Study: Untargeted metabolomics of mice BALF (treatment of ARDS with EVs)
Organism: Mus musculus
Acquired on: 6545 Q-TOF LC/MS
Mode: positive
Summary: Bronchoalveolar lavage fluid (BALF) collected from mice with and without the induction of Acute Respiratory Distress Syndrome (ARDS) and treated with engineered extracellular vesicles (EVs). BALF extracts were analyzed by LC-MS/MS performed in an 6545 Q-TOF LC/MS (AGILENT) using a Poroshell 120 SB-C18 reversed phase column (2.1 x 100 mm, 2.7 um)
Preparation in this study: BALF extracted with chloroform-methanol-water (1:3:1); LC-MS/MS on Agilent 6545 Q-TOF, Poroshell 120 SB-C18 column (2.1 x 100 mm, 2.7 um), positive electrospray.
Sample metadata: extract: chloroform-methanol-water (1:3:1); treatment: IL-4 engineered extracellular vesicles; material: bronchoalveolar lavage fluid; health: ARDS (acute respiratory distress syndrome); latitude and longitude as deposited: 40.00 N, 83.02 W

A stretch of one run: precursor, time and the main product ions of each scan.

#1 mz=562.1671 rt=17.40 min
strong (>30%): 562.164
medium (5-30%): 478.329 476.313 463.745 461.198 422.370 392.266 365.212 335.829 322.890 307.272 266.288 215.144 148.076 131.085 85.100 83.062 58.064
weak (<5%): 518.377 491.105 373.184 368.186 292.147 245.999 190.161

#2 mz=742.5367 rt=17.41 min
strong (>30%): 742.539
weak (<5%): 732.562 729.933 729.620 729.536 729.269 728.523 706.531 680.441 669.453 601.513 560.476 537.490 523.480 485.274 473.284 315.272

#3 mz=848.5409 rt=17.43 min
strong (>30%): 848.539
medium (5-30%): 780.557
weak (<5%): 832.803 826.311 825.352 824.467 818.299 721.545 626.320

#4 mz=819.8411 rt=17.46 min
strong (>30%): 479.496 341.354
medium (5-30%): 480.497 342.354 268.303

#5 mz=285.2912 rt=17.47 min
strong (>30%): 285.291 74.098 57.068
medium (5-30%): 242.103 186.219 133.098 127.151 85.099

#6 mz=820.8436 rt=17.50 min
strong (>30%): 480.499 479.496 342.356 341.354
medium (5-30%): 481.502 481.286 186.224 130.160 117.093
weak (<5%): 363.337

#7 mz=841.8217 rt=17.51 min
strong (>30%): 501.476
medium (5-30%): 502.479 363.336
weak (<5%): 57.071

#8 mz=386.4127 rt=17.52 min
strong (>30%): 341.353
medium (5-30%): 295.199 294.186 293.179 186.223 130.160

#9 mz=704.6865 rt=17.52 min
strong (>30%): 364.339 363.335
medium (5-30%): 184.073

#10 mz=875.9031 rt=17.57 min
strong (>30%): 479.496 397.417
medium (5-30%): 480.498 398.422

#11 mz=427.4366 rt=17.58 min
strong (>30%): 427.435
medium (5-30%): 395.407 339.344
weak (<5%): 413.412 227.217 115.091 113.076

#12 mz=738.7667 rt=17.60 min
strong (>30%): 398.420 397.418 342.358 341.354
medium (5-30%): 716.440 597.475 478.327 187.221 186.222 164.009 130.160 86.095
weak (<5%): 599.507 399.420 343.363 211.205

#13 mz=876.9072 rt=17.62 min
strong (>30%): 480.498 479.495 398.420 397.417
medium (5-30%): 481.510 399.425 268.302

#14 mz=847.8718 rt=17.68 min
strong (>30%): 479.495 369.386
medium (5-30%): 780.548 480.498 370.391 186.222

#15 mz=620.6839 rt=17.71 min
strong (>30%): 620.685
weak (<5%): 597.387 550.327 541.200 513.169 478.327 450.300 392.726 369.374 368.206 367.195 303.221 273.180 267.166 146.986

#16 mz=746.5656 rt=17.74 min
strong (>30%): 184.074 133.086
medium (5-30%): 746.568 703.472 605.491 547.333 185.077 177.110 164.010 131.071 121.099 89.060
weak (<5%): 476.314 83.063

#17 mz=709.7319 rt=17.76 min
strong (>30%): 313.323
medium (5-30%): 397.413 314.327 186.079 184.074 130.159

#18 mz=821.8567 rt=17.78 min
strong (>30%): 425.448 397.418
medium (5-30%): 754.535 695.462 571.471 502.332 398.421 146.982
weak (<5%): 426.448 83.049

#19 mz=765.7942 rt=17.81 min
strong (>30%): 397.418 369.386
medium (5-30%): 398.419 370.388 186.223
weak (<5%): 57.071

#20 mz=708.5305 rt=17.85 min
strong (>30%): 185.077 184.074
medium (5-30%): 708.540 663.452 608.394 607.389 551.328 398.417 186.077 100.118 71.075
weak (<5%): 495.267

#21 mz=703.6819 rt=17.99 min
strong (>30%): 391.367 335.304 184.074
weak (<5%): 335.126 219.118

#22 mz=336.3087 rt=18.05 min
strong (>30%): 336.306 254.864 221.039 131.103
medium (5-30%): 318.979 305.106 305.009 291.188 286.979 286.886 282.896 272.939 272.880 254.200 241.995 241.000 231.958 227.921 212.947 201.929 182.191 134.993 82.944 67.052
weak (<5%): 212.915 131.145

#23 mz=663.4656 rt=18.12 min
strong (>30%): 663.468
weak (<5%): 661.950 661.599 661.242 654.597 645.836 645.643 631.270 618.240 495.206 407.792

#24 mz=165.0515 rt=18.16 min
strong (>30%): 132.903 117.029 103.015 100.933 88.968 86.953 56.942
medium (5-30%): 160.944 147.043 147.007 143.088 136.073 133.023 132.959 131.942 123.051 121.971 121.881 120.083 119.008 116.995 114.960 106.991 106.976 104.012 102.947 101.009 91.958 88.915 87.017 84.958 73.001 72.937 68.980 59.049 56.963

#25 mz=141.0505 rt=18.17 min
strong (>30%): 79.014 76.928
medium (5-30%): 109.025 107.009 96.926 76.997
weak (<5%): 116.944 95.007

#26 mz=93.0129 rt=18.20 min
strong (>30%): 93.013
medium (5-30%): 84.959 75.002
weak (<5%): 90.995 78.964

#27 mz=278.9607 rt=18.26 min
strong (>30%): 278.960 214.918
medium (5-30%): 269.903 263.861 261.954 261.922 260.973 260.954 247.049 246.994 246.970 246.951 246.905 246.862 234.952 233.031 219.054
weak (<5%): 276.769 269.943 261.021 260.930 250.808 247.966 247.082 245.895 242.940 233.862 205.085 182.943

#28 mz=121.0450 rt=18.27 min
strong (>30%): 88.954
medium (5-30%): 121.044 93.014
weak (<5%): 103.003

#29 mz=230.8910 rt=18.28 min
strong (>30%): 230.893 213.004 198.941
medium (5-30%): 212.919 212.895 198.995 186.903 84.960
weak (<5%): 213.167 199.042

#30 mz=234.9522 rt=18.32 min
strong (>30%): 234.952
medium (5-30%): 218.882 216.939 203.031 170.918 153.972
weak (<5%): 231.970 218.910 217.919 208.246 202.954 202.929 190.919 123.046 101.023
